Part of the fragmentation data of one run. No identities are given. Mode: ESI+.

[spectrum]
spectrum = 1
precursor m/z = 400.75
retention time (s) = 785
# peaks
70.064,94%;
150.089,76%;
151.073,76%;
281.118,91%;
329.137,89%;
374.128,77%;
375.144,87%;
375.163,77%;
376.162,100%;
377.129,97%;
377.173,82%;
378.149,89%;
378.190,81%;
381.172,87%;
388.144,92%;
388.152,76%;
389.159,86%;
390.182,83%;
391.139,88%;
391.153,85%;
391.184,75%;
395.142,84%

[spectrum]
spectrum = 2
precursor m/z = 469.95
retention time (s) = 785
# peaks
89.058,6%;
98.060,4%;
133.084,10%;
247.109,4%;
434.156,4%;
435.175,4%;
437.165,5%;
437.201,4%;
440.144,4%;
441.164,4%;
441.252,11%;
445.153,4%;
445.254,4%;
446.152,6%;
448.210,4%;
449.155,6%;
449.209,4%;
457.213,4%;
462.167,4%;
467.218,6%;
467.245,100%;
468.250,20%

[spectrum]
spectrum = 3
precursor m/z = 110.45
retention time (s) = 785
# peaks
51.021,6%;
55.934,100%;
56.939,12%;
56.941,19%;
57.934,27%;
58.064,93%;
59.073,32%;
59.927,6%;
59.931,8%;
61.979,28%;
62.928,7%;
63.974,10%;
65.036,7%;
71.059,55%;
71.927,9%;
71.929,8%;
72.936,40%;
77.037,10%;
77.039,8%;
80.049,7%;
81.937,88%;
91.052,7%

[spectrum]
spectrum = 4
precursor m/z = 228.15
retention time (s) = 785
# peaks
55.052,46%;
58.064,40%;
77.038,52%;
79.054,68%;
91.052,95%;
93.069,74%;
105.065,58%;
105.068,100%;
115.052,40%;
117.067,40%;
117.070,40%;
119.047,41%;
119.083,58%;
121.063,72%;
127.071,61%;
128.060,54%;
128.063,52%;
129.065,44%;
129.068,48%;
131.084,38%;
136.074,38%;
142.076,39%

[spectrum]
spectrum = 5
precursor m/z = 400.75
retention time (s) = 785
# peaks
124.074,100%;
197.092,77%;
209.097,78%;
374.166,78%;
376.170,81%;
376.175,92%;
377.129,100%;
377.140,84%;
377.159,75%;
377.164,90%;
378.127,82%;
381.166,90%;
382.181,88%;
386.171,81%;
387.176,75%;
388.166,75%;
388.188,86%;
391.147,79%;
391.184,87%;
392.175,95%;
395.134,85%;
398.156,80%

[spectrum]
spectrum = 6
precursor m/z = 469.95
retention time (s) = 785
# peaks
89.059,14%;
133.083,24%;
145.082,6%;
434.162,6%;
435.186,7%;
437.230,6%;
438.190,7%;
441.237,16%;
441.243,16%;
441.252,11%;
441.258,9%;
442.240,6%;
443.153,7%;
445.260,9%;
448.171,6%;
463.181,6%;
467.242,100%;
467.248,99%;
467.257,47%;
467.269,7%;
468.247,20%;
468.253,21%

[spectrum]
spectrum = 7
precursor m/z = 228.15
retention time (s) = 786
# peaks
55.054,56%;
77.037,55%;
77.039,65%;
79.050,51%;
79.052,66%;
79.056,61%;
91.055,93%;
93.067,75%;
93.070,74%;
105.068,100%;
107.048,52%;
110.058,49%;
115.052,66%;
117.067,51%;
117.070,51%;
119.085,87%;
121.063,57%;
128.060,58%;
129.068,67%;
129.071,62%;
131.084,74%;
135.076,47%

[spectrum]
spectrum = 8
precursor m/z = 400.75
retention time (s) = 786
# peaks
124.074,82%;
164.104,59%;
372.180,58%;
374.160,100%;
374.171,56%;
376.145,58%;
376.175,59%;
376.197,58%;
377.167,86%;
378.182,58%;
379.152,64%;
380.161,77%;
381.164,68%;
384.190,61%;
386.166,65%;
388.155,61%;
389.154,57%;
391.164,70%;
392.184,62%;
398.156,56%;
398.187,57%;
398.204,65%

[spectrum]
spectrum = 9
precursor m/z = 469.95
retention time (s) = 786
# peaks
89.059,15%;
133.084,22%;
133.088,18%;
437.224,13%;
437.236,10%;
437.242,10%;
440.161,9%;
441.243,20%;
441.249,20%;
445.260,13%;
445.266,13%;
448.162,10%;
449.164,11%;
451.189,10%;
457.197,10%;
465.129,9%;
467.215,9%;
467.245,100%;
467.251,98%;
467.266,21%;
468.235,10%;
468.250,19%

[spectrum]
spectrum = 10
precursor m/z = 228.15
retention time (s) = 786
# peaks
55.054,53%;
56.048,46%;
77.037,75%;
79.052,80%;
91.053,94%;
93.067,70%;
93.070,69%;
103.051,47%;
105.069,100%;
107.083,46%;
115.052,50%;
117.068,61%;
119.085,88%;
121.060,50%;
121.063,59%;
128.060,57%;
129.069,54%;
131.082,60%;
131.087,56%;
135.076,44%;
143.087,47%;
147.079,61%

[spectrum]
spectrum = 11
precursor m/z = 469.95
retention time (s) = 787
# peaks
133.083,22%;
133.088,18%;
435.207,14%;
436.203,14%;
437.233,33%;
437.239,31%;
437.248,18%;
441.214,15%;
441.243,28%;
441.255,24%;
442.161,19%;
442.241,14%;
445.159,14%;
446.173,15%;
453.238,17%;
454.180,15%;
467.230,38%;
467.242,100%;
467.251,91%;
468.238,19%;
468.250,26%;
468.266,15%

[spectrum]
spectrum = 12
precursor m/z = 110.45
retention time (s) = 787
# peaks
51.021,8%;
53.038,8%;
55.052,7%;
55.934,93%;
56.941,20%;
57.934,23%;
58.064,100%;
59.072,25%;
59.930,8%;
60.985,6%;
61.978,11%;
62.928,7%;
65.038,7%;
71.059,24%;
71.928,9%;
72.937,45%;
77.037,11%;
77.039,8%;
80.048,9%;
81.937,75%;
91.052,7%;
91.056,6%

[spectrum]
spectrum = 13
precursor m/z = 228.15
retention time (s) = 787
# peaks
55.053,47%;
56.048,43%;
69.031,43%;
77.037,62%;
77.039,54%;
79.054,59%;
91.053,100%;
93.069,74%;
105.068,80%;
107.082,47%;
115.052,51%;
117.067,44%;
119.084,51%;
121.060,48%;
121.063,54%;
128.060,41%;
128.063,42%;
129.066,48%;
131.084,52%;
135.079,49%;
143.082,43%;
159.079,41%

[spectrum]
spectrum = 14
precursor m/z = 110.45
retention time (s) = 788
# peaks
51.022,7%;
53.037,7%;
55.934,95%;
56.941,16%;
57.934,23%;
58.064,100%;
59.072,26%;
59.929,7%;
61.978,7%;
62.928,6%;
65.038,9%;
67.935,5%;
70.064,8%;
71.059,13%;
71.927,10%;
71.930,8%;
72.937,41%;
77.037,14%;
80.048,9%;
80.050,6%;
81.937,87%;
91.053,9%

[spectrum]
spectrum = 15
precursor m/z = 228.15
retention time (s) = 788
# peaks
55.054,63%;
77.037,66%;
79.051,77%;
79.055,87%;
91.052,100%;
93.069,66%;
105.068,85%;
107.047,44%;
109.064,54%;
115.051,47%;
117.071,46%;
119.084,76%;
121.063,76%;
122.057,47%;
128.059,44%;
128.062,48%;
129.068,65%;
131.082,60%;
135.077,44%;
143.083,56%;
145.063,47%;
145.100,56%

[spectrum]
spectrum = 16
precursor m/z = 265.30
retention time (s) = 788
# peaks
69.031,54%;
105.069,54%;
107.047,66%;
109.062,57%;
117.067,55%;
121.063,78%;
123.078,54%;
128.060,100%;
129.069,54%;
133.099,66%;
143.082,63%;
145.099,51%;
147.082,60%;
149.095,59%;
159.077,57%;
161.090,57%;
163.077,55%;
173.094,53%;
175.076,64%;
185.096,66%;
254.105,58%;
260.163,58%

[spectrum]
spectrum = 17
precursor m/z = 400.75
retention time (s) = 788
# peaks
83.048,50%;
137.059,50%;
189.088,50%;
211.114,57%;
263.099,52%;
284.132,50%;
372.129,51%;
374.171,62%;
375.139,53%;
375.160,57%;
375.190,61%;
379.182,71%;
380.134,83%;
380.159,48%;
382.190,49%;
383.154,50%;
390.193,57%;
392.173,59%;
393.202,100%;
393.211,61%;
394.194,60%;
395.170,55%

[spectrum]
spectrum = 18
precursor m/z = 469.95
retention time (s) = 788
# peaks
124.072,33%;
433.238,31%;
435.157,31%;
435.183,32%;
437.221,46%;
437.230,85%;
437.239,100%;
441.158,39%;
441.170,31%;
441.243,30%;
441.249,41%;
444.153,30%;
444.191,31%;
446.191,34%;
453.226,35%;
462.179,32%;
467.242,56%;
467.248,45%;
468.211,47%;
468.217,41%;
468.226,34%;
468.235,32%

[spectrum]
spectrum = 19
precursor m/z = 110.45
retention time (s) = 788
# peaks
51.022,8%;
53.038,6%;
55.053,6%;
55.934,100%;
56.940,22%;
57.933,20%;
57.935,19%;
58.064,100%;
59.073,30%;
59.928,9%;
62.928,8%;
65.037,7%;
67.934,7%;
71.057,6%;
71.059,6%;
71.927,9%;
72.936,50%;
77.037,12%;
79.054,6%;
80.048,8%;
81.935,69%;
91.053,7%

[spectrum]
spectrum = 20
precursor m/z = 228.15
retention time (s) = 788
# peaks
55.052,37%;
55.054,41%;
69.031,42%;
77.034,39%;
77.037,47%;
79.052,61%;
91.053,100%;
93.067,64%;
105.066,67%;
105.069,79%;
109.064,41%;
115.054,56%;
119.084,57%;
121.062,48%;
122.059,43%;
128.060,43%;
129.069,51%;
131.084,49%;
133.101,37%;
135.079,42%;
143.083,36%;
159.079,37%

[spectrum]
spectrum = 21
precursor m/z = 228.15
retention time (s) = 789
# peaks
55.053,51%;
69.033,67%;
77.037,74%;
79.052,64%;
91.054,100%;
93.067,75%;
93.073,57%;
105.066,64%;
105.069,90%;
115.052,53%;
117.067,51%;
117.070,46%;
119.084,77%;
121.060,45%;
121.063,48%;
122.059,71%;
128.060,46%;
129.066,53%;
131.082,56%;
131.085,50%;
143.083,44%;
145.101,44%

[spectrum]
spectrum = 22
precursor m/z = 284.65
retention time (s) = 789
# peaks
74.061,10%;
86.058,18%;
102.052,12%;
105.068,14%;
109.062,11%;
114.049,10%;
114.052,20%;
114.056,17%;
119.084,11%;
132.064,100%;
133.063,12%;
133.070,10%;
143.082,10%;
147.076,11%;
152.067,10%;
159.081,14%;
160.058,75%;
173.094,12%;
203.109,10%;
281.168,13%;
281.173,10%;
282.221,11%

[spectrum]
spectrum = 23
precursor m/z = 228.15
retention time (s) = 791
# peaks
55.054,40%;
77.037,54%;
79.052,47%;
91.054,100%;
93.067,65%;
105.068,83%;
107.083,42%;
111.040,39%;
114.983,52%;
115.052,51%;
117.067,60%;
119.084,69%;
119.087,38%;
121.060,42%;
121.063,49%;
128.060,54%;
129.070,38%;
131.084,53%;
141.069,39%;
145.101,42%;
209.103,41%;
209.107,56%

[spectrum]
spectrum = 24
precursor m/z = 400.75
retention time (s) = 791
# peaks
89.058,28%;
98.057,5%;
124.074,5%;
133.084,24%;
177.113,7%;
334.212,5%;
371.220,7%;
371.225,10%;
371.233,8%;
382.151,7%;
382.176,6%;
382.184,7%;
386.194,5%;
386.207,7%;
392.165,5%;
393.169,5%;
393.183,9%;
393.208,100%;
394.197,7%;
394.208,19%;
394.216,16%;
395.212,8%

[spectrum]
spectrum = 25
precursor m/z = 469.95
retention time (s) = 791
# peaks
98.060,39%;
392.212,33%;
436.200,38%;
441.229,37%;
441.241,100%;
441.246,90%;
442.250,48%;
446.194,55%;
447.173,36%;
447.194,35%;
453.211,35%;
461.157,34%;
464.198,87%;
464.204,65%;
464.210,72%;
464.216,63%;
465.190,34%;
465.199,33%;
467.233,36%;
467.239,51%;
467.249,51%;
467.255,43%

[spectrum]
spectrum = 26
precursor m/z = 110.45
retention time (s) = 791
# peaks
51.022,6%;
51.024,6%;
53.038,7%;
55.052,8%;
55.934,100%;
56.941,22%;
57.934,23%;
58.064,99%;
59.072,30%;
59.928,9%;
60.987,7%;
62.928,8%;
65.038,7%;
70.064,6%;
71.928,8%;
72.937,82%;
77.036,13%;
80.048,6%;
80.050,6%;
81.937,67%;
91.054,15%;
91.056,6%

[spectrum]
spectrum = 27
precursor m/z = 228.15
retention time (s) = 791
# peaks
55.018,52%;
77.037,70%;
79.052,58%;
91.052,100%;
93.070,59%;
105.068,80%;
107.082,44%;
109.064,46%;
114.980,67%;
114.983,77%;
115.051,66%;
119.085,63%;
121.062,57%;
124.074,44%;
128.060,44%;
129.065,47%;
129.070,53%;
131.081,45%;
131.084,48%;
154.047,46%;
209.103,83%;
209.107,73%

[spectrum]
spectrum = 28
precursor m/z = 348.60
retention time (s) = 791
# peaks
89.058,100%;
99.044,41%;
109.064,43%;
112.074,40%;
119.084,37%;
124.074,37%;
133.083,77%;
133.088,97%;
135.077,37%;
147.077,42%;
163.074,47%;
173.092,42%;
185.094,35%;
189.090,44%;
203.071,35%;
227.104,42%;
259.095,35%;
280.133,36%;
328.144,40%;
330.182,37%;
337.165,38%;
340.156,43%

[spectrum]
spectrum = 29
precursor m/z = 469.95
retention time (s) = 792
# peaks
98.058,40%;
124.071,29%;
124.074,39%;
190.125,43%;
441.167,37%;
441.232,51%;
441.246,100%;
441.252,78%;
441.258,40%;
442.238,34%;
444.183,29%;
448.144,40%;
459.133,29%;
463.294,31%;
463.300,29%;
464.198,32%;
467.230,48%;
467.239,48%;
467.245,57%;
467.252,46%;
467.264,29%;
468.247,29%

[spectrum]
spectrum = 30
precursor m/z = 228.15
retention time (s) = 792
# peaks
55.016,60%;
55.054,45%;
77.037,43%;
79.052,46%;
91.055,100%;
93.067,58%;
93.070,57%;
105.071,68%;
114.983,59%;
115.049,38%;
115.054,58%;
117.067,50%;
117.070,39%;
119.084,53%;
121.062,42%;
121.065,42%;
128.062,37%;
129.068,39%;
154.047,44%;
182.098,37%;
209.103,85%;
209.111,65%

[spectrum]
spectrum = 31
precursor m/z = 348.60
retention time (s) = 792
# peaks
89.059,100%;
89.062,49%;
106.064,34%;
107.082,38%;
109.062,34%;
111.043,35%;
121.065,47%;
123.078,35%;
124.074,41%;
133.084,65%;
150.091,44%;
159.076,34%;
166.083,41%;
169.102,34%;
199.112,40%;
201.092,45%;
203.107,35%;
215.104,34%;
231.101,38%;
238.094,35%;
243.104,37%;
330.172,48%

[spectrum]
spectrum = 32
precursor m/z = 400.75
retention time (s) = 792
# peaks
89.058,45%;
111.045,12%;
133.081,26%;
133.084,27%;
135.079,12%;
334.207,19%;
334.214,14%;
371.225,11%;
374.169,11%;
375.150,12%;
375.185,12%;
382.187,11%;
391.139,11%;
392.167,11%;
393.177,11%;
393.188,15%;
393.205,84%;
393.211,100%;
394.208,23%;
394.216,18%;
395.204,12%;
396.156,12%

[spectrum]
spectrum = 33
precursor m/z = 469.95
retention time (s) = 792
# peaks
124.072,41%;
440.171,50%;
441.229,47%;
441.240,60%;
441.249,76%;
441.255,87%;
441.261,54%;
444.120,43%;
444.168,53%;
444.191,47%;
446.158,45%;
446.176,53%;
447.179,48%;
448.171,42%;
449.167,49%;
453.181,59%;
460.222,51%;
464.197,61%;
467.227,40%;
467.236,59%;
467.242,100%;
467.251,99%

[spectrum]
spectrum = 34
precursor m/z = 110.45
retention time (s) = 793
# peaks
51.021,8%;
51.024,7%;
53.038,7%;
55.934,100%;
56.942,24%;
57.934,26%;
58.064,100%;
59.072,36%;
59.930,9%;
60.985,8%;
62.928,9%;
65.038,9%;
67.935,6%;
70.064,8%;
71.927,10%;
72.936,53%;
77.037,18%;
79.052,6%;
80.048,8%;
81.937,83%;
91.053,19%;
91.056,11%

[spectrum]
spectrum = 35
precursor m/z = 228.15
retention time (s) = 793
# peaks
55.018,78%;
77.036,46%;
77.039,43%;
79.054,67%;
83.048,42%;
91.052,100%;
93.067,57%;
93.071,45%;
105.068,66%;
105.071,62%;
107.048,40%;
114.980,50%;
114.985,47%;
115.052,53%;
119.084,52%;
119.087,42%;
121.062,43%;
128.059,42%;
145.097,44%;
154.048,62%;
209.101,47%;
209.107,76%

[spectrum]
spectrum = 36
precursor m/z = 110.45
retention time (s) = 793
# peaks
51.022,8%;
53.038,7%;
53.938,7%;
55.053,7%;
55.934,98%;
56.941,23%;
57.934,22%;
57.938,7%;
58.064,100%;
59.068,7%;
59.071,29%;
59.073,34%;
59.928,9%;
62.928,8%;
65.040,8%;
71.928,11%;
72.936,49%;
77.037,18%;
79.052,8%;
80.049,7%;
81.937,94%;
91.053,16%

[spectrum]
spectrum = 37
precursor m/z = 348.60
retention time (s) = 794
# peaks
69.033,44%;
98.058,64%;
109.064,44%;
111.040,43%;
112.071,47%;
122.059,50%;
123.078,50%;
124.072,47%;
137.056,43%;
151.073,48%;
166.078,47%;
166.082,52%;
166.087,100%;
173.091,48%;
175.071,56%;
177.088,47%;
187.103,44%;
189.088,45%;
203.107,62%;
249.121,45%;
302.111,44%;
335.152,58%

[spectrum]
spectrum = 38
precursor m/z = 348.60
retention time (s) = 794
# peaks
81.032,41%;
98.060,47%;
119.084,31%;
122.056,35%;
122.059,34%;
123.077,30%;
124.074,40%;
159.077,34%;
161.094,30%;
164.069,40%;
166.085,100%;
166.094,32%;
189.090,32%;
197.096,37%;
199.106,32%;
199.110,43%;
209.091,37%;
213.097,30%;
221.096,34%;
249.119,37%;
251.137,30%;
333.132,30%

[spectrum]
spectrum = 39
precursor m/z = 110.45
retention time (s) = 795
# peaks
51.021,6%;
51.024,7%;
53.038,6%;
55.053,6%;
55.934,98%;
56.941,21%;
57.934,22%;
58.064,100%;
59.072,32%;
59.928,9%;
59.932,6%;
62.927,10%;
65.038,9%;
67.934,6%;
71.926,8%;
71.928,10%;
72.936,46%;
77.038,17%;
80.048,10%;
81.937,86%;
91.052,12%;
91.055,9%

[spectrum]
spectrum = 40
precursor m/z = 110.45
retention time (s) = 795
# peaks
51.021,7%;
51.024,6%;
53.038,9%;
55.053,6%;
55.934,100%;
56.942,17%;
57.934,25%;
58.064,97%;
59.072,31%;
59.930,8%;
62.925,6%;
62.929,7%;
65.038,9%;
70.064,6%;
71.927,10%;
71.930,7%;
72.936,44%;
77.037,15%;
79.052,6%;
80.048,10%;
81.937,92%;
91.052,9%

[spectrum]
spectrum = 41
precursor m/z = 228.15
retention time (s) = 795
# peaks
55.052,28%;
77.037,30%;
79.052,31%;
79.055,47%;
91.053,100%;
93.067,35%;
105.068,67%;
105.071,54%;
107.048,29%;
107.083,31%;
115.052,28%;
115.055,31%;
119.084,40%;
119.087,33%;
121.062,35%;
122.057,35%;
128.060,33%;
131.084,29%;
143.080,27%;
145.099,27%;
167.102,32%;
167.105,28%

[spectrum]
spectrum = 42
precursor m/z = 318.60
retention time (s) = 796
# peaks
105.068,18%;
110.057,22%;
124.076,22%;
135.079,23%;
137.056,19%;
152.070,18%;
157.102,22%;
163.083,39%;
163.088,31%;
177.092,19%;
179.078,20%;
181.096,100%;
181.105,24%;
182.098,20%;
187.109,18%;
189.088,18%;
196.096,20%;
227.100,19%;
257.124,18%;
307.159,19%;
316.116,18%;
316.155,23%

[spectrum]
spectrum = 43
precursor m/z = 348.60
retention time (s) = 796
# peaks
81.031,24%;
81.033,26%;
98.060,56%;
98.062,25%;
122.059,45%;
124.072,40%;
124.077,32%;
138.090,23%;
161.092,20%;
163.077,20%;
164.069,24%;
166.083,100%;
173.098,22%;
249.115,27%;
249.119,35%;
249.123,32%;
249.132,20%;
251.133,24%;
251.137,38%;
251.142,21%;
328.159,20%;
333.145,25%

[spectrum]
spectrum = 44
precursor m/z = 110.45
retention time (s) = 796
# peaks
51.021,6%;
51.024,6%;
53.037,7%;
53.040,6%;
55.052,6%;
55.933,74%;
56.940,16%;
57.934,21%;
58.064,100%;
59.072,30%;
59.928,10%;
59.931,6%;
60.985,7%;
62.929,6%;
65.038,8%;
67.932,6%;
71.928,11%;
72.936,44%;
77.037,12%;
80.049,8%;
81.935,72%;
91.053,11%

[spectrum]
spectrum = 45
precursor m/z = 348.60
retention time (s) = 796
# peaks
81.033,28%;
86.059,23%;
98.060,49%;
119.085,23%;
122.056,35%;
122.059,39%;
122.062,27%;
124.076,38%;
124.079,25%;
143.083,27%;
159.077,29%;
166.085,100%;
201.094,22%;
249.119,56%;
249.123,46%;
251.137,29%;
269.113,24%;
330.174,35%;
330.184,26%;
333.140,28%;
333.148,22%;
335.154,24%

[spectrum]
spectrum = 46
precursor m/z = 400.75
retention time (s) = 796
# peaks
98.057,75%;
112.075,60%;
124.074,65%;
150.087,66%;
229.089,59%;
273.119,76%;
289.114,76%;
374.158,70%;
374.169,87%;
374.177,86%;
375.150,76%;
375.166,100%;
375.174,64%;
375.180,59%;
380.181,64%;
381.156,61%;
383.165,68%;
389.162,60%;
391.145,70%;
392.170,80%;
393.163,84%;
396.175,66%

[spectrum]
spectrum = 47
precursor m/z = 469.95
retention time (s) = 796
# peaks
124.072,42%;
192.100,37%;
434.153,37%;
434.197,37%;
435.175,34%;
435.216,35%;
436.162,53%;
439.108,35%;
441.238,50%;
441.246,100%;
442.161,34%;
442.179,47%;
442.247,45%;
443.186,34%;
445.142,51%;
446.194,39%;
447.140,55%;
448.183,40%;
452.168,38%;
457.219,37%;
461.181,50%;
466.205,35%

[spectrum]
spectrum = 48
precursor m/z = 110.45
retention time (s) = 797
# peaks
53.038,7%;
55.053,6%;
55.934,78%;
56.941,15%;
57.934,18%;
58.064,100%;
59.071,24%;
59.073,22%;
59.930,6%;
60.986,5%;
62.929,6%;
65.038,9%;
71.928,8%;
72.045,6%;
72.936,38%;
77.037,14%;
77.041,6%;
79.054,6%;
80.049,7%;
81.937,71%;
91.052,5%;
91.055,6%

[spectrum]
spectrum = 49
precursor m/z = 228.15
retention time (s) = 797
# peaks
77.037,49%;
79.052,72%;
91.051,98%;
91.053,100%;
93.070,50%;
105.069,82%;
115.051,47%;
117.068,49%;
119.084,59%;
122.057,68%;
122.060,68%;
128.060,50%;
131.085,59%;
147.079,44%;
161.095,49%;
165.063,48%;
165.068,47%;
209.103,49%;
210.111,57%;
210.117,42%;
225.134,67%;
225.141,44%

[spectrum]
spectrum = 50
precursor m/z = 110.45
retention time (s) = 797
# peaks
51.021,9%;
53.038,6%;
55.053,5%;
55.934,78%;
56.941,18%;
57.934,21%;
58.064,100%;
59.072,31%;
59.928,9%;
60.985,5%;
62.928,8%;
65.038,11%;
67.934,6%;
69.043,5%;
71.928,7%;
72.936,75%;
77.038,15%;
78.032,6%;
79.054,8%;
80.048,9%;
81.937,65%;
91.053,9%

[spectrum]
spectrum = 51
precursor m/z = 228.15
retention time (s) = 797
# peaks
77.038,43%;
79.052,58%;
91.052,100%;
93.067,75%;
93.070,45%;
105.065,45%;
105.069,62%;
115.052,47%;
117.068,41%;
119.083,60%;
121.066,40%;
122.059,72%;
128.060,50%;
129.066,39%;
131.082,48%;
143.083,41%;
165.063,64%;
165.068,48%;
209.103,50%;
209.109,49%;
210.113,68%;
225.139,65%

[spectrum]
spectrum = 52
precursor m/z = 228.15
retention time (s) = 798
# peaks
55.054,48%;
77.038,58%;
79.052,67%;
79.055,54%;
91.053,100%;
93.069,79%;
105.069,84%;
115.052,45%;
117.067,44%;
119.085,55%;
121.063,55%;
122.059,74%;
124.075,46%;
128.062,49%;
131.084,45%;
161.097,49%;
165.063,62%;
165.066,68%;
209.105,68%;
209.109,57%;
210.113,55%;
225.137,91%

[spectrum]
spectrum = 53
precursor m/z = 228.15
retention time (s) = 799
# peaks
77.037,46%;
79.051,61%;
79.054,57%;
91.053,100%;
93.067,74%;
93.071,51%;
105.069,65%;
115.052,47%;
119.084,51%;
122.059,59%;
129.068,50%;
129.071,44%;
131.084,46%;
143.082,43%;
145.062,51%;
145.100,45%;
165.063,68%;
165.066,66%;
209.103,52%;
210.113,60%;
210.117,46%;
225.137,70%

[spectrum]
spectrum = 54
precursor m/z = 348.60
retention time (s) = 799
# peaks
98.057,71%;
109.062,58%;
124.077,50%;
135.079,46%;
147.079,67%;
166.085,99%;
166.091,52%;
173.094,63%;
185.098,47%;
187.111,54%;
190.086,48%;
211.112,47%;
213.091,58%;
239.104,45%;
239.111,46%;
241.125,45%;
249.121,47%;
255.100,45%;
330.166,51%;
330.174,100%;
334.163,66%;
334.194,55%

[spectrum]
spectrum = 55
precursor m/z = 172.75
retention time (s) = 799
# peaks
55.053,29%;
56.941,24%;
65.038,56%;
67.054,21%;
72.937,22%;
77.037,38%;
79.052,39%;
79.055,42%;
81.068,31%;
81.071,18%;
91.053,62%;
93.069,28%;
105.068,36%;
105.071,28%;
107.044,18%;
107.047,27%;
107.085,26%;
115.052,34%;
128.062,22%;
135.043,25%;
135.115,100%;
164.038,19%

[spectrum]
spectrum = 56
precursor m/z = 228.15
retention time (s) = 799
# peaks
55.052,47%;
77.037,46%;
79.054,64%;
91.053,89%;
93.069,76%;
105.068,100%;
109.065,42%;
115.052,57%;
117.067,53%;
119.084,73%;
121.063,46%;
122.059,65%;
124.072,43%;
128.057,39%;
129.068,42%;
131.082,55%;
143.083,42%;
145.099,40%;
145.102,41%;
147.081,46%;
161.094,40%;
165.063,62%

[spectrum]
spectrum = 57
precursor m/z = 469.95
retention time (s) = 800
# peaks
98.057,36%;
337.139,38%;
434.183,38%;
435.178,42%;
437.174,42%;
439.114,38%;
443.257,32%;
444.212,35%;
445.189,50%;
447.161,35%;
447.197,34%;
448.162,33%;
455.222,38%;
455.225,38%;
456.193,35%;
458.168,32%;
462.152,35%;
463.164,36%;
464.198,99%;
464.207,100%;
466.205,46%;
468.199,38%

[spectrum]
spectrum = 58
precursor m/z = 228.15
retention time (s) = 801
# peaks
55.054,70%;
58.065,41%;
67.051,44%;
77.038,51%;
79.052,61%;
91.052,100%;
93.067,74%;
93.070,72%;
105.068,88%;
105.072,47%;
111.043,42%;
119.080,50%;
119.084,63%;
121.062,59%;
121.065,40%;
128.059,45%;
128.062,50%;
129.068,52%;
135.081,40%;
143.082,42%;
145.099,47%;
161.092,41%

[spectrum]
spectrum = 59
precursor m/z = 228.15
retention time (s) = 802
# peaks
55.053,49%;
77.036,43%;
79.052,67%;
91.053,92%;
93.067,68%;
93.070,83%;
105.069,100%;
109.061,46%;
110.061,43%;
111.043,44%;
115.052,57%;
117.067,45%;
119.083,86%;
121.062,44%;
121.065,56%;
124.074,47%;
128.059,48%;
128.062,43%;
129.068,51%;
131.084,53%;
133.099,43%;
147.077,48%

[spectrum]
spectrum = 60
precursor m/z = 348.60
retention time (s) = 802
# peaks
69.070,7%;
96.080,19%;
97.064,4%;
113.104,16%;
114.089,43%;
114.092,40%;
115.093,5%;
166.085,4%;
209.164,67%;
210.164,9%;
226.183,5%;
226.187,7%;
226.191,6%;
226.195,5%;
227.174,29%;
228.159,4%;
322.248,100%;
323.246,12%;
323.252,17%;
340.257,78%;
341.260,15%;
346.161,4%

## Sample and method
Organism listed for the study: Water
Preparation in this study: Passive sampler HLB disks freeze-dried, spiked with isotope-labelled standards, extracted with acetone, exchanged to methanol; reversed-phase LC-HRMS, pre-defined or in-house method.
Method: in-house method, reversed-phase LC-HRMS
Material: drinking water passive sampler extract
Accession: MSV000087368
